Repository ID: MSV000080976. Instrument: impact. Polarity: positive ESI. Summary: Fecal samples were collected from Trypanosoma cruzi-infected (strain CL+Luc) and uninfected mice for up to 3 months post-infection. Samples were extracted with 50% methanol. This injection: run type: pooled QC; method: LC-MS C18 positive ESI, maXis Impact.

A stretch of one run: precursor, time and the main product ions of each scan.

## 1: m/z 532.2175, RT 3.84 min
532.218 [999]
120.087 [69]
245.153 [40]
530.199 [37]
86.103 [37]
263.144 [35]
225.164 [31]
273.148 [26]
116.077 [23]
130.094 [22]
285.138 [22]
201.129 [21]
110.078 [20]
206.121 [18]
70.074 [17]
163.131 [17]
132.071 [17]
199.185 [16]
530.265 [16]
529.213 [15]
159.093 [15]
243.172 [15]
156.080 [14]
130.070 [14]
147.119 [14]
185.096 [13]
257.138 [13]
177.059 [12]
155.088 [11]
157.100 [11]
229.158 [11]
380.215 [11]
511.300 [10]
274.163 [10]
529.269 [10]
173.132 [10]

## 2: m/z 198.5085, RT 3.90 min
173.004 [999]
174.990 [924]
176.986 [837]
177.017 [708]
164.001 [432]
164.021 [316]
187.002 [316]
194.996 [291]
193.979 [256]
125.010 [219]
156.980 [215]
154.993 [213]
176.008 [211]
191.032 [177]
158.973 [161]
140.963 [134]
97.015 [123]
138.968 [108]
106.999 [97]
177.997 [89]
174.004 [72]
107.057 [62]

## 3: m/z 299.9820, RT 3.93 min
235.004 [999]
243.999 [851]
225.989 [686]
177.017 [398]
207.978 [345]
193.978 [292]
281.008 [248]
189.969 [180]
236.007 [166]
245.002 [91]
237.001 [78]
262.009 [75]
203.033 [62]
283.977 [51]
194.980 [42]
282.009 [40]
226.992 [39]
196.009 [39]
178.020 [37]
245.994 [37]
208.978 [29]
227.985 [26]
292.974 [25]
195.975 [24]
265.963 [24]
247.991 [21]

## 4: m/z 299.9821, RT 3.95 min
235.004 [999]
243.999 [899]
225.989 [529]
177.017 [434]
207.978 [385]
193.978 [326]
281.009 [257]
236.008 [190]
189.968 [142]
245.000 [82]
226.991 [67]
262.011 [63]
196.011 [61]
237.000 [52]
203.033 [51]
282.012 [50]
283.976 [38]
178.020 [38]
227.986 [38]
194.981 [38]
292.978 [36]
176.023 [32]
245.997 [31]
191.031 [30]
164.023 [26]
247.089 [26]
208.982 [25]
238.003 [24]
179.013 [23]
152.023 [23]

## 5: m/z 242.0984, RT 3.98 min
137.066 [999]
197.018 [375]
179.006 [325]
122.043 [215]
215.027 [203]
160.998 [148]
211.080 [108]
198.021 [92]
229.090 [90]
107.054 [76]
174.052 [61]
198.073 [57]
229.038 [55]
107.093 [54]
170.055 [53]
94.047 [52]
174.075 [49]
211.032 [49]
91.061 [48]
219.000 [47]
173.080 [47]
172.094 [46]
110.077 [44]
159.121 [42]

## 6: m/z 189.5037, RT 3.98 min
173.003 [999]
177.018 [855]
163.999 [686]
176.010 [460]
187.000 [282]

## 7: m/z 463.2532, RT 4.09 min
463.254 [999]
391.233 [881]
392.237 [237]
156.083 [221]
110.078 [155]
150.065 [106]
192.107 [97]
344.177 [82]
104.060 [65]
461.307 [63]
120.087 [59]
133.036 [51]
420.293 [39]
285.165 [33]
133.108 [32]
164.079 [32]
393.243 [31]
159.097 [30]
148.088 [29]
146.104 [28]
86.105 [25]
452.205 [25]
333.193 [25]
137.066 [25]
109.109 [24]
121.092 [23]
295.116 [23]
152.064 [23]
169.106 [22]
147.122 [22]
461.233 [22]
166.094 [21]
125.105 [21]
136.082 [21]
130.094 [20]
201.056 [20]

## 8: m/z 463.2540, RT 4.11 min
391.233 [999]
463.254 [990]
110.077 [364]
156.082 [326]
344.177 [220]
150.064 [208]
392.236 [153]
133.038 [130]
104.059 [118]
120.087 [97]
343.167 [66]
192.106 [65]
188.075 [63]
86.104 [59]
137.065 [58]
461.300 [57]
450.181 [55]
285.165 [52]
342.160 [47]
461.256 [45]
257.131 [43]
161.138 [42]
169.107 [42]
420.287 [41]
105.077 [41]
285.095 [41]
375.127 [39]
341.152 [37]
81.076 [34]
167.075 [34]
171.123 [33]
185.140 [32]
207.098 [31]
301.109 [30]
159.097 [30]
303.121 [30]

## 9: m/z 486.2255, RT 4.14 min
345.147 [999]
484.304 [847]
349.142 [766]
233.170 [692]
263.143 [560]
168.071 [530]
138.097 [483]
120.087 [366]
182.086 [358]
86.104 [356]
156.083 [332]
261.164 [231]
346.149 [223]
116.077 [211]
289.124 [211]
110.076 [189]
466.292 [183]
350.149 [171]
108.051 [149]
229.160 [123]
70.073 [108]
304.122 [106]
438.301 [102]
302.155 [101]
286.109 [91]
199.186 [88]
420.290 [86]
268.102 [77]
164.075 [75]
264.149 [70]
331.129 [68]
234.174 [64]
159.099 [56]
347.152 [55]
284.121 [50]
139.101 [50]

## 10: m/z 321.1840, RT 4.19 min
150.097 [999]
136.081 [889]
108.087 [770]
148.081 [689]
168.107 [636]
194.086 [571]
166.092 [505]
178.091 [381]
126.097 [358]
196.103 [317]
134.066 [224]
176.075 [157]
134.102 [142]
83.092 [132]
149.086 [93]
169.111 [84]
233.169 [80]
195.088 [78]
124.083 [76]
137.084 [71]
151.097 [70]
135.074 [69]
120.087 [68]
122.103 [60]
132.086 [58]
161.137 [55]
106.072 [49]
93.077 [48]
107.088 [47]
147.122 [47]
130.072 [43]
179.095 [43]
275.179 [40]
138.094 [37]
259.150 [37]
109.094 [34]

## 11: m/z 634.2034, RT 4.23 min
536.238 [999]
537.241 [349]
534.223 [187]
554.248 [100]
538.239 [86]
535.225 [53]
345.149 [53]
552.231 [36]
555.248 [35]
522.249 [33]
518.224 [25]
540.234 [25]
539.239 [22]

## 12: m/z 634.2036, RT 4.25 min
536.237 [999]
537.240 [338]
534.221 [124]
538.237 [92]
554.248 [92]
345.148 [89]
518.224 [35]
522.250 [34]
555.249 [31]
535.226 [29]
552.234 [25]
539.243 [21]
500.216 [20]

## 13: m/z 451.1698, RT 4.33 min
387.078 [999]
369.067 [700]
110.077 [289]
448.225 [271]
369.198 [260]
156.083 [236]
388.081 [235]
351.186 [206]
376.202 [168]
370.071 [149]
449.243 [148]
435.286 [132]
137.066 [119]
247.092 [119]
324.148 [108]
352.188 [107]
371.273 [100]
437.304 [99]
159.122 [94]
387.206 [89]
389.282 [88]
84.087 [86]
371.067 [83]
120.088 [82]
404.298 [79]
163.117 [78]
177.062 [77]
449.202 [77]
287.118 [75]
288.202 [75]
293.134 [72]
433.159 [72]
269.103 [71]
126.098 [70]
136.068 [69]
409.278 [68]

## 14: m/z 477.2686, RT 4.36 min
477.269 [999]
405.248 [621]
369.198 [174]
351.188 [166]
406.253 [147]
451.167 [82]
247.087 [67]
352.190 [58]
229.078 [58]
333.178 [44]
271.129 [42]
120.087 [41]
407.258 [33]
387.205 [33]
433.154 [31]
126.028 [31]
475.281 [31]
209.138 [30]
225.165 [30]
370.200 [25]
337.259 [25]
419.273 [24]
434.173 [23]
269.106 [23]
452.171 [22]
462.264 [22]
95.096 [22]
273.107 [22]
287.121 [21]
166.092 [21]
347.206 [20]
135.122 [20]
211.072 [20]
315.150 [20]
131.090 [19]
116.076 [19]

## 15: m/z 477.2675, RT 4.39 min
477.269 [999]
405.249 [794]
351.189 [496]
406.257 [217]
369.200 [187]
352.187 [145]
126.028 [135]
247.091 [96]
271.123 [90]
337.254 [83]
333.178 [76]
462.271 [75]
433.159 [74]
451.171 [72]
370.201 [71]
334.183 [68]
229.078 [67]
475.275 [66]
171.121 [60]
301.159 [59]
157.104 [57]
185.139 [56]
399.122 [50]
452.170 [48]
133.107 [48]
217.128 [46]
253.114 [46]
460.194 [46]
387.202 [45]
208.069 [44]
189.133 [43]
229.163 [43]
339.128 [41]
223.154 [40]
353.198 [40]
323.120 [40]

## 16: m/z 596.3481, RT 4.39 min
344.175 [999]
343.168 [461]
345.179 [368]
593.333 [320]
470.266 [231]
468.251 [191]
469.257 [181]
594.337 [172]
462.269 [137]
337.256 [66]
471.269 [53]
596.353 [52]
346.182 [50]
463.271 [41]
126.028 [22]

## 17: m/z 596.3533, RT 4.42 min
344.176 [999]
343.168 [473]
345.180 [399]
470.266 [317]
593.333 [292]
462.270 [291]
468.251 [178]
469.257 [172]
594.338 [165]
337.256 [139]
463.273 [108]
471.269 [79]
596.353 [68]
346.183 [60]
126.028 [50]
319.245 [47]
338.259 [42]
227.148 [42]
208.069 [39]
464.270 [24]
480.279 [23]
213.169 [21]

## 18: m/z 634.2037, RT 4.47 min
536.236 [999]
537.240 [355]
554.248 [123]
538.236 [79]
534.221 [75]
555.250 [53]
522.247 [43]
535.221 [27]
500.219 [25]
552.234 [25]
518.226 [25]
520.267 [22]
249.164 [22]
540.231 [21]

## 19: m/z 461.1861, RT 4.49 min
461.188 [999]
373.148 [155]
372.150 [147]
137.065 [143]
459.279 [139]
459.239 [126]
393.159 [112]
384.158 [110]
323.096 [101]
350.140 [95]
364.145 [88]
307.101 [77]
286.184 [76]
336.109 [72]
333.111 [71]
126.026 [65]
304.189 [62]
337.120 [61]
130.056 [60]
392.157 [60]
120.086 [58]
205.091 [57]
314.105 [56]
157.105 [55]
328.110 [55]
167.076 [55]
359.132 [51]
275.108 [51]
228.052 [49]
384.657 [48]
177.060 [46]
438.677 [46]
327.115 [45]
329.112 [44]
110.078 [42]
391.226 [42]

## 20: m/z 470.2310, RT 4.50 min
345.148 [999]
346.151 [233]
468.309 [124]
351.190 [106]
247.091 [83]
156.082 [78]
369.204 [74]
110.078 [67]
349.171 [66]
367.182 [37]
137.067 [36]
422.307 [35]
145.108 [33]
451.174 [33]
175.122 [29]
449.152 [29]
171.121 [27]
95.092 [27]
139.057 [27]
467.210 [27]
259.104 [26]
293.214 [26]
347.167 [25]
261.130 [25]
284.132 [24]
467.311 [24]
229.076 [23]
180.106 [23]
305.117 [23]
120.087 [22]
297.079 [22]
345.086 [21]
285.103 [21]
394.170 [21]
227.150 [21]
468.259 [21]

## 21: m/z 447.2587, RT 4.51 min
375.238 [999]
447.259 [995]
376.242 [276]
445.260 [73]
351.188 [72]
140.111 [66]
124.081 [63]
110.078 [61]
156.082 [56]
137.064 [54]
253.196 [44]
134.032 [42]
377.245 [41]
145.104 [35]
369.198 [34]
136.067 [32]
81.079 [28]
163.120 [25]
349.180 [24]
375.154 [23]
161.138 [23]
287.203 [22]
150.066 [22]
317.195 [22]
395.297 [22]
133.035 [21]
133.107 [21]
137.138 [21]

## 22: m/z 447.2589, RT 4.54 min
375.238 [999]
447.259 [957]
376.239 [225]
140.112 [56]
369.195 [55]
445.257 [48]
351.187 [44]
124.081 [44]
110.077 [43]
137.066 [35]
253.197 [32]
156.083 [31]
136.066 [30]
377.250 [28]
317.199 [27]

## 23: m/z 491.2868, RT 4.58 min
491.285 [999]
419.263 [672]
351.188 [229]
369.198 [210]
420.264 [144]
387.207 [73]
489.321 [71]
370.200 [58]
333.175 [51]
367.183 [47]
489.256 [47]
233.170 [45]
349.172 [44]
247.093 [34]
209.136 [32]
120.087 [31]
352.194 [28]
261.160 [27]
330.211 [26]
229.082 [23]
159.123 [21]
116.077 [21]
211.147 [20]
119.092 [20]
197.138 [19]
421.274 [19]
227.150 [19]
287.122 [19]
184.080 [18]
371.193 [18]
465.263 [18]
467.165 [18]
361.220 [18]
149.100 [18]
388.204 [18]
86.104 [18]

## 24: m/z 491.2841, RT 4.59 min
491.284 [999]
419.264 [837]
420.267 [176]
369.194 [134]
351.187 [113]
489.320 [59]
233.170 [54]
247.090 [46]
387.210 [41]
349.174 [38]
120.088 [37]
421.269 [34]
465.252 [31]
352.193 [28]
287.171 [25]
370.200 [25]
261.164 [24]
367.133 [21]
333.177 [20]
147.123 [20]
116.074 [18]
279.129 [18]
367.182 [18]
136.081 [17]

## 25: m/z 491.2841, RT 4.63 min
491.285 [999]
419.264 [611]
420.267 [140]
367.131 [120]
369.196 [109]
351.186 [109]
368.140 [63]
287.168 [57]
489.323 [47]
233.167 [40]
405.200 [38]
333.173 [36]
261.164 [35]
387.211 [34]
367.179 [33]
120.087 [32]
370.198 [31]
423.207 [30]
349.168 [25]
86.104 [24]
489.274 [24]
352.192 [23]
147.120 [23]
247.089 [23]
421.267 [23]
304.201 [22]
177.059 [21]
287.132 [21]
245.161 [20]
487.222 [20]
258.192 [19]
369.141 [19]
149.102 [19]
229.079 [19]
273.099 [19]
412.286 [19]

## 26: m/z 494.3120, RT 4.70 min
312.198 [999]
330.210 [572]
287.167 [570]
245.158 [537]
313.186 [466]
258.190 [420]
491.283 [409]
419.263 [393]
304.192 [284]
136.081 [241]
349.172 [236]
331.210 [230]
157.071 [224]
412.289 [223]
394.278 [187]
492.286 [173]
376.210 [167]
337.252 [160]
314.186 [159]
165.060 [159]
462.269 [149]
277.218 [143]
259.192 [142]
367.180 [137]
161.064 [137]
151.117 [134]
182.085 [124]
174.096 [123]
159.123 [121]
134.065 [116]
147.123 [113]
149.102 [110]
227.147 [110]
185.101 [108]
93.077 [105]
131.092 [105]

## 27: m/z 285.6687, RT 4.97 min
224.130 [999]
215.125 [616]
206.119 [423]
233.134 [310]
159.122 [170]
105.076 [151]
271.125 [144]
269.111 [136]
196.098 [129]
200.119 [125]
197.113 [120]
187.111 [118]
203.107 [105]
145.107 [96]
81.077 [95]
95.092 [94]
161.139 [91]
133.107 [91]
131.092 [88]
191.113 [87]
193.044 [86]
93.076 [81]
143.060 [80]
147.123 [79]
178.103 [72]
119.092 [72]
253.116 [71]
107.092 [70]
150.068 [70]
251.146 [68]
251.100 [68]
144.068 [66]
109.107 [66]
203.065 [66]
242.140 [65]
190.099 [64]

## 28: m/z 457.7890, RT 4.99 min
389.254 [999]
355.266 [335]
447.243 [306]
431.264 [200]
149.104 [150]
427.196 [150]
448.246 [143]
429.234 [130]
159.122 [124]
147.122 [104]
390.261 [104]
351.184 [102]
445.205 [100]
133.105 [96]
199.151 [93]
161.139 [89]
449.276 [87]
157.109 [83]
411.225 [83]
356.268 [83]
369.195 [81]
337.252 [79]
145.106 [79]
95.093 [78]
213.169 [76]
121.109 [74]
409.189 [71]
105.076 [70]
387.231 [67]
173.139 [66]
135.123 [66]
175.153 [66]
456.253 [63]
119.095 [61]
85.035 [61]
411.187 [59]

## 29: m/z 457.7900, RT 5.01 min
389.254 [999]
447.243 [408]
355.267 [330]
431.264 [257]
149.102 [200]
159.121 [138]
429.238 [138]
133.108 [135]
161.137 [133]
445.211 [131]
449.273 [128]
427.195 [128]
387.234 [109]
337.260 [105]
351.187 [104]
413.262 [101]
369.197 [95]
109.106 [92]
185.137 [86]
107.094 [84]
147.123 [84]
411.223 [83]
149.137 [80]
455.253 [80]
135.125 [75]
157.108 [71]
390.264 [71]
173.136 [70]
175.154 [66]
187.151 [66]
448.244 [64]
353.206 [58]
373.276 [54]
433.266 [54]
255.216 [53]
131.090 [51]

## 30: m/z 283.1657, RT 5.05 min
224.129 [999]
215.125 [651]
206.119 [416]
233.134 [230]
200.118 [176]
159.122 [170]
187.112 [140]
196.118 [137]
197.113 [134]
271.124 [129]
105.077 [120]
269.111 [113]
95.092 [108]
147.123 [100]
161.138 [99]
145.106 [97]
119.092 [97]
133.108 [91]
107.093 [90]
191.113 [90]
217.081 [84]
143.060 [84]
144.069 [83]
178.104 [82]
81.078 [78]
205.118 [78]
131.091 [77]
203.065 [77]
190.099 [70]
193.046 [66]
91.060 [62]
203.105 [62]
209.125 [62]
253.114 [62]
135.125 [61]
157.106 [60]

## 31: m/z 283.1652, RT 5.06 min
224.130 [999]
215.125 [637]
206.119 [338]
233.134 [309]
159.122 [290]
187.111 [189]
200.118 [165]
105.076 [140]
271.126 [122]
133.108 [119]
269.112 [115]
223.122 [109]
145.106 [107]
119.092 [103]
196.115 [98]
161.138 [97]
197.110 [95]
95.092 [93]
157.104 [88]
131.092 [85]
217.080 [83]
107.092 [80]
185.137 [77]
203.108 [75]
209.128 [75]
91.061 [71]
178.100 [69]
147.122 [69]
193.043 [69]
242.140 [68]
175.034 [67]
183.092 [65]
207.058 [65]
190.100 [64]
93.077 [64]
143.061 [63]

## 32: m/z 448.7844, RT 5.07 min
447.245 [999]
355.265 [712]
445.230 [570]
429.235 [372]
446.234 [261]
159.121 [260]
427.219 [254]
147.123 [215]
411.224 [206]
161.138 [190]
356.268 [157]
145.108 [155]
353.250 [147]
213.169 [128]
430.238 [121]
373.273 [116]
135.122 [113]
337.254 [109]
121.107 [106]
199.152 [101]
207.142 [95]
271.211 [85]
133.108 [84]
195.142 [81]
119.092 [80]
409.212 [79]
149.139 [78]
105.076 [77]
173.135 [76]
185.138 [74]
446.390 [74]
107.092 [71]
95.091 [71]
187.153 [71]
269.106 [66]
371.263 [65]

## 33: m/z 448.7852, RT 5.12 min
447.244 [999]
429.235 [296]
355.268 [290]
159.123 [159]
445.229 [127]
356.270 [84]
411.227 [80]
161.138 [79]
446.281 [79]
430.237 [68]
95.092 [59]
135.123 [58]
147.123 [57]
195.143 [57]
446.783 [56]
133.107 [50]
446.236 [48]
121.108 [47]
373.278 [46]
213.167 [45]
145.107 [43]
337.252 [42]
353.252 [39]
107.092 [39]
119.092 [37]
173.138 [36]
175.154 [35]
427.221 [35]
131.091 [35]
105.077 [34]
109.109 [34]
149.140 [34]
81.077 [32]
157.108 [32]
175.117 [31]
193.127 [31]

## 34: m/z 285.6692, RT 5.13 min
224.130 [999]
215.125 [665]
206.119 [340]
233.134 [298]
196.100 [163]
159.122 [160]
200.119 [140]
95.092 [119]
190.099 [104]
269.110 [101]
197.113 [95]
161.138 [93]
271.126 [93]
145.107 [92]
203.107 [90]
107.092 [86]
105.077 [80]
205.107 [78]
147.122 [70]
133.108 [70]
119.092 [69]
187.107 [69]
121.107 [65]
143.060 [62]
187.099 [62]
181.095 [60]
131.092 [59]
157.107 [59]
170.084 [56]
135.123 [56]
98.982 [56]
209.124 [55]
251.101 [54]
81.078 [53]
173.138 [49]
191.110 [48]

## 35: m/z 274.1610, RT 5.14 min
224.129 [999]
215.124 [661]
206.121 [278]
95.093 [266]
159.124 [257]
233.135 [245]
105.076 [234]
133.108 [177]
196.099 [174]
145.109 [173]
93.077 [167]
98.983 [159]
91.061 [156]
200.119 [153]
234.957 [143]
147.122 [143]
119.091 [136]
107.092 [132]
269.110 [131]
131.094 [124]
178.107 [123]
157.108 [117]
81.078 [116]
187.111 [114]
161.138 [109]
173.137 [109]
199.101 [107]
197.111 [104]
271.123 [100]
201.169 [99]
56.973 [97]
199.154 [97]
170.083 [96]
211.151 [94]
121.108 [88]
182.100 [88]

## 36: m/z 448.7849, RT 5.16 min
447.245 [999]
429.235 [286]
355.267 [256]
159.122 [121]
356.270 [74]
147.123 [72]
161.138 [72]
446.276 [70]
430.237 [68]
411.224 [67]
446.782 [54]
124.083 [50]
195.142 [49]
445.227 [48]
337.258 [47]
410.265 [47]
95.092 [46]
373.274 [46]
133.107 [40]
107.093 [40]
173.139 [40]
437.276 [40]
135.122 [39]
145.107 [37]
140.113 [36]
105.076 [33]
81.078 [32]
213.169 [31]
410.761 [30]
149.138 [27]
419.266 [27]
253.197 [26]
255.215 [25]
121.107 [25]
181.128 [25]
437.782 [24]

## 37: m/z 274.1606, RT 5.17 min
224.129 [999]
215.125 [573]
206.117 [287]
234.957 [274]
95.091 [273]
159.122 [249]
196.100 [230]
233.132 [215]
133.109 [202]
161.138 [193]
105.077 [190]
147.123 [190]
200.118 [175]
145.107 [175]
119.091 [171]
269.109 [168]
107.092 [153]
157.104 [146]
93.076 [139]
81.078 [136]
271.125 [115]
143.092 [113]
121.108 [110]
181.101 [107]
160.128 [105]
252.967 [104]
251.099 [102]
131.092 [97]
187.096 [96]
150.068 [94]
91.061 [92]
178.108 [90]
173.141 [89]
190.101 [89]
135.122 [88]
203.064 [84]

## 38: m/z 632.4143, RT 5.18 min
632.413 [999]
355.266 [542]
447.244 [373]
465.254 [209]
373.274 [172]
356.270 [133]
536.240 [118]
448.248 [111]
483.264 [106]
466.261 [96]
429.233 [93]
159.123 [85]
337.255 [83]
446.279 [77]
161.138 [56]
391.288 [55]
623.413 [51]
410.263 [48]
430.245 [43]
537.236 [41]
374.280 [41]
149.139 [38]
463.234 [38]
445.228 [35]
195.145 [34]
614.398 [32]
614.899 [31]
213.169 [31]
199.153 [31]
624.409 [30]
173.138 [27]
449.252 [27]
605.401 [26]
419.768 [26]
437.277 [26]
95.094 [25]

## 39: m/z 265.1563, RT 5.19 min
224.129 [999]
215.125 [757]
206.118 [446]
145.107 [299]
233.134 [267]
196.102 [255]
105.076 [249]
95.091 [247]
107.091 [240]
93.077 [236]
200.118 [231]
133.109 [214]
119.092 [208]
214.119 [184]
149.102 [182]
159.122 [182]
190.099 [182]
205.113 [181]
81.077 [177]
147.123 [176]
223.121 [174]
131.091 [162]
117.075 [153]
121.107 [153]
197.137 [150]
197.113 [144]
187.113 [143]
161.139 [137]
203.107 [136]
193.046 [133]
91.062 [129]
251.103 [128]
185.051 [125]
109.106 [125]
183.089 [125]
203.062 [118]

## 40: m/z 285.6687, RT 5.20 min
224.129 [999]
215.124 [719]
206.119 [352]
233.135 [327]
159.122 [161]
196.101 [148]
200.119 [130]
190.099 [104]
133.108 [97]
107.092 [95]
161.137 [94]
187.111 [93]
203.106 [86]
95.093 [82]
119.092 [81]
197.113 [81]
147.121 [78]
145.106 [78]
181.093 [75]
269.110 [72]
242.138 [71]
81.078 [71]
209.127 [68]
105.077 [68]
271.126 [67]
191.110 [62]
251.098 [59]
135.121 [56]
205.108 [55]
205.119 [55]
131.092 [55]
164.082 [54]
189.090 [54]
225.131 [54]
121.108 [53]
178.103 [53]
